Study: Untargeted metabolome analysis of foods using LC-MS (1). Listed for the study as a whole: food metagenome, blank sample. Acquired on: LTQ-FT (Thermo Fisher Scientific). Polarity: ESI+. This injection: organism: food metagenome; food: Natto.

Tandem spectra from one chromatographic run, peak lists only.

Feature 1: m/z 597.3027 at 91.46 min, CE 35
mass_to_charge <- c(412.2301, 426.1955, 337.3307, 579.2404, 580.3358, 440.2291, 262.1694, 338.3710, 561.2210, 582.5460, 335.1866, 384.2726, 413.0820, 567.3231, 562.3483, 261.0558, 416.2939, 244.1098)
abundance <- c(100, 79, 62, 36, 25, 19, 15, 14, 11, 11, 11, 9, 7, 6, 5, 4, 4, 3)

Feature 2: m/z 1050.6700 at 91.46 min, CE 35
mass_to_charge <- c(685.4339, 1032.7905, 919.3667, 610.3743, 554.3656, 937.5214, 709.5175, 891.5544, 806.3275, 822.6266, 667.4778, 497.2314, 691.3730, 441.4082, 986.6226, 479.1859, 824.6075, 1032.1821)
abundance <- c(100, 42, 24, 19, 16, 15, 15, 13, 10, 10, 9, 9, 8, 7, 7, 7, 6, 6)

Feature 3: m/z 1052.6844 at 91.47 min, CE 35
mass_to_charge <- c(686.3518, 1035.6550, 685.4942, 1034.6099, 1017.3137, 807.6710, 676.4303, 441.4022, 922.4814, 576.7730, 903.6852, 638.3709, 809.5868, 463.0225, 790.8711, 482.1044, 940.8342, 694.2208)
abundance <- c(100, 95, 49, 27, 20, 15, 14, 13, 13, 12, 11, 11, 10, 10, 9, 9, 9, 9)

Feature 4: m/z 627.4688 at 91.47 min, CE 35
mass_to_charge <- c(426.2397, 440.2916, 609.3502, 610.6414, 609.9554, 591.5173, 398.2480, 523.3455, 287.9924, 412.1662, 495.7700, 541.7361, 515.4857, 280.8835, 457.2419, 595.4686, 510.1719, 419.4642)
abundance <- c(100, 53, 17, 14, 14, 8, 7, 7, 6, 6, 5, 5, 5, 4, 4, 4, 4, 3)

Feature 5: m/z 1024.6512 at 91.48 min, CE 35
mass_to_charge <- c(1006.8226, 1007.5713, 570.2966, 669.4869, 670.4910, 688.5701, 686.8767, 763.5309, 893.3776, 571.6049, 582.3281, 687.5614, 681.2778, 780.4016, 864.8330, 866.6049, 910.8618, 664.0259)
abundance <- c(100, 95, 82, 68, 57, 48, 36, 33, 33, 29, 28, 27, 27, 27, 26, 24, 23, 21)

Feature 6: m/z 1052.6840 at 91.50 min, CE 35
mass_to_charge <- c(1035.6707, 686.4080, 685.3989, 1034.7904, 922.6521, 921.5348, 594.5823, 824.1938, 1025.8018, 940.6335, 1017.6614, 825.8245, 694.4336, 1016.6849, 904.4623, 693.5278, 595.4762, 676.6736)
abundance <- c(100, 48, 44, 25, 16, 14, 14, 11, 10, 10, 10, 10, 9, 9, 9, 7, 7, 6)

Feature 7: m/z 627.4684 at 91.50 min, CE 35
mass_to_charge <- c(426.4167, 440.4877, 609.8829, 560.6879, 511.1190, 411.9824, 363.3778, 531.5290, 415.2938, 343.3666, 495.4821, 535.3139, 465.1141, 333.3088, 398.4718, 573.7834, 557.2883, 457.4555)
abundance <- c(100, 43, 20, 10, 9, 9, 8, 7, 6, 6, 5, 5, 4, 3, 3, 3, 3, 3)

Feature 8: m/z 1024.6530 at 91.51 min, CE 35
mass_to_charge <- c(1007.6825, 670.4160, 686.6691, 669.3940, 782.5426, 779.3193, 685.4830, 510.1599, 893.9513, 611.4420, 1006.4178, 897.0901, 781.1628, 571.4514, 426.9668, 645.1990, 910.8788, 873.8030)
abundance <- c(100, 37, 23, 22, 16, 14, 13, 12, 9, 7, 6, 6, 6, 5, 4, 4, 4, 4)

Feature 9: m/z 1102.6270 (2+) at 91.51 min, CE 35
mass_to_charge <- c(1919.6843, 1982.7877, 1929.7399, 1934.4386, 1991.2828, 1990.3844, 1905.5482, 1831.6033, 1920.7906, 1955.9923, 1957.5560, 1914.7726, 1872.5109, 1889.6913, 1997.6594, 1776.8738, 1924.0300, 1826.9567)
abundance <- c(100, 53, 53, 52, 49, 47, 46, 39, 31, 31, 25, 20, 19, 19, 16, 12, 11, 11)

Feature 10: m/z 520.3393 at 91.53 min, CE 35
mass_to_charge <- c(502.4406, 184.0851)
abundance <- c(100, 14)

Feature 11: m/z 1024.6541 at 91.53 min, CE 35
mass_to_charge <- c(1007.7332, 669.4808, 1006.8348, 556.3875, 687.4290, 670.5792, 663.3092, 469.2181, 570.4624, 909.8524, 688.5538, 686.5360, 989.6327, 682.4318, 685.6302, 536.3428, 799.5238, 555.6202)
abundance <- c(100, 76, 75, 25, 20, 18, 18, 18, 16, 16, 14, 14, 12, 11, 10, 10, 10, 10)

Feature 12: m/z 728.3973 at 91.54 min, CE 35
mass_to_charge <- c(471.5367, 709.6618, 710.5564, 582.4680, 561.3635, 596.7305, 546.6522, 326.2687)
abundance <- c(100, 86, 77, 68, 57, 56, 46, 36)

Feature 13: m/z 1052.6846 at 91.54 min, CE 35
mass_to_charge <- c(1036.6362, 686.4030, 1035.6135, 687.5540, 685.5285, 1018.5872, 923.4530, 922.6350, 555.3899, 594.3613, 537.2871, 825.3491, 826.3826, 827.1399, 940.5878, 596.3756, 809.3672, 676.4420)
abundance <- c(100, 81, 68, 63, 32, 29, 24, 20, 18, 18, 18, 17, 13, 12, 12, 11, 10, 10)

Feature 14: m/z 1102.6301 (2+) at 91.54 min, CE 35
mass_to_charge <- c(1971.9774, 1988.3365, 1979.3479, 1987.0160, 1939.0748, 1999.5964, 1986.0798, 1961.6041, 1854.8240, 1779.2675, 1969.2024, 1957.7582, 1951.1140, 1907.0745, 1916.2561, 1886.3660, 1985.2722, 1900.1359)
abundance <- c(100, 61, 28, 26, 24, 23, 19, 16, 10, 10, 9, 8, 7, 7, 6, 6, 5, 5)

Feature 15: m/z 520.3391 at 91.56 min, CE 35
mass_to_charge <- c(502.4395, 184.0276)
abundance <- c(100, 15)

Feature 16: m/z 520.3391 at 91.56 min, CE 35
mass_to_charge <- c(503.4499, 502.4418, 183.9969, 185.0404)
abundance <- c(100, 90, 22, 3)

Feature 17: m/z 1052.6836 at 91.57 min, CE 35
mass_to_charge <- c(1036.6061, 1035.6570, 686.4467, 685.4768, 687.5455, 922.1825, 923.4521, 1018.6213, 1017.8469, 825.5665, 555.4042, 905.5078, 1027.0593, 1024.5081, 483.2487, 554.3103, 809.4747, 481.2780)
abundance <- c(100, 58, 51, 46, 37, 28, 25, 21, 12, 12, 11, 10, 9, 9, 9, 8, 8, 8)

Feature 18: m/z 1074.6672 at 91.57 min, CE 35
mass_to_charge <- c(830.5815, 707.5514, 961.6887, 1056.8267, 594.3943, 463.3942, 1002.7349, 758.7482, 687.6656, 1046.8162, 829.6797, 848.6500, 960.8881, 391.3725, 931.7600, 975.6533, 831.6119, 758.1426)
abundance <- c(100, 56, 43, 21, 16, 16, 11, 11, 8, 8, 6, 6, 5, 5, 4, 4, 4, 4)

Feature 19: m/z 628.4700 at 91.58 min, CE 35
mass_to_charge <- c(611.3201, 427.3722, 426.1817, 579.1690, 610.6876, 440.4240, 561.5139, 507.3001, 610.0482, 597.4036, 401.0698, 593.0727, 497.3483, 441.3330, 504.9358, 443.1907, 335.3066, 413.2881)
abundance <- c(100, 36, 21, 15, 14, 12, 10, 8, 7, 7, 6, 5, 5, 4, 4, 3, 3, 3)

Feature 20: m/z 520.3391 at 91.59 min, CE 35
mass_to_charge <- c(503.4471, 502.4774, 184.0322, 184.9908, 244.0048)
abundance <- c(100, 41, 21, 3, 2)

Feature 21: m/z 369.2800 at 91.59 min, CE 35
mass_to_charge <- c(351.3015, 264.2652, 350.3383, 323.3464, 263.2160, 105.9320, 352.1947, 147.1898, 333.2861, 180.0588, 285.1627)
abundance <- c(100, 26, 23, 19, 17, 9, 4, 2, 2, 2, 2)

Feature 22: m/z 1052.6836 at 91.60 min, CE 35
mass_to_charge <- c(1036.6224, 686.5064, 1035.6238, 687.5734, 685.4414, 922.3605, 595.2787, 1018.7073, 923.6055, 941.7072, 613.3828, 894.7931, 1017.5808, 940.4889, 791.5032, 954.5851, 825.3939, 667.6641)
abundance <- c(100, 93, 57, 45, 27, 25, 23, 21, 18, 15, 13, 12, 11, 11, 11, 10, 10, 10)

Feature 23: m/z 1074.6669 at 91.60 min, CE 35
mass_to_charge <- c(830.5880, 707.5120, 961.8118, 1056.7937, 758.7173, 1002.7817, 594.4921, 463.3776, 1046.7778, 481.4548, 742.5800, 961.1069, 391.4578, 687.5153, 848.6389, 812.6255, 732.6747, 786.6611)
abundance <- c(100, 54, 29, 16, 16, 15, 14, 13, 10, 7, 4, 4, 4, 3, 3, 2, 2, 2)

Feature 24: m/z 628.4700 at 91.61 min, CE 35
mass_to_charge <- c(611.3597, 427.2316, 610.4643, 337.3375, 507.0989, 579.2215, 426.0872, 458.3359, 553.5214, 597.2464, 441.4530, 443.9728, 316.1889, 573.5270, 609.4610, 402.9074, 276.7332, 225.2678)
abundance <- c(100, 88, 49, 15, 15, 13, 11, 9, 8, 7, 7, 6, 4, 4, 4, 3, 3, 3)

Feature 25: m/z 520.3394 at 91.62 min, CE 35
mass_to_charge <- c(503.5637, 502.7131, 199.1427, 185.0587, 183.8954, 498.2057)
abundance <- c(100, 22, 6, 5, 5, 3)

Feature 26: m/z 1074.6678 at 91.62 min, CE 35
mass_to_charge <- c(830.6240, 707.6760, 961.6290, 463.4034, 758.6909, 594.4871, 1056.7139, 1002.7651, 1046.8015, 848.5858, 687.7363, 707.0715, 976.7726, 931.6311, 732.5807, 391.2655, 481.3303)
abundance <- c(100, 51, 41, 20, 15, 13, 13, 12, 9, 7, 4, 4, 3, 3, 3, 3, 3)

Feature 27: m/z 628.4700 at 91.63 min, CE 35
mass_to_charge <- c(611.2513, 427.2631, 426.1769, 610.3464, 441.3367, 507.3892, 597.1431, 440.1812, 595.6725, 579.2500, 512.7917, 565.4725, 592.5569, 444.1735, 549.7534, 621.2380, 593.5797, 227.2148)
abundance <- c(100, 60, 52, 31, 26, 22, 19, 15, 9, 9, 6, 5, 5, 4, 3, 3, 3, 3)

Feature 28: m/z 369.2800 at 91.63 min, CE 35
mass_to_charge <- c(351.3956, 264.2205, 323.3311, 246.2992, 350.3376, 245.1856, 263.2545, 105.8993, 322.2510, 283.9368, 203.0586, 327.2388, 341.2410, 190.0535)
abundance <- c(100, 29, 21, 19, 18, 11, 9, 7, 5, 4, 3, 2, 2, 2)

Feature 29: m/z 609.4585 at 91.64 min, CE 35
mass_to_charge <- c(438.2911, 410.1367, 591.6450)
abundance <- c(100, 11, 4)

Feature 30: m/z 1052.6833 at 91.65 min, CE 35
mass_to_charge <- c(1034.5424, 685.5027, 921.5547, 824.6531, 693.4671, 1016.5862, 594.3396, 667.5104, 481.2002, 903.4805, 939.4874, 554.3795, 441.3406, 808.6281, 893.4095, 675.4912, 463.1854, 576.3066)
abundance <- c(100, 97, 25, 17, 15, 14, 13, 9, 9, 9, 8, 8, 8, 6, 6, 5, 5, 4)
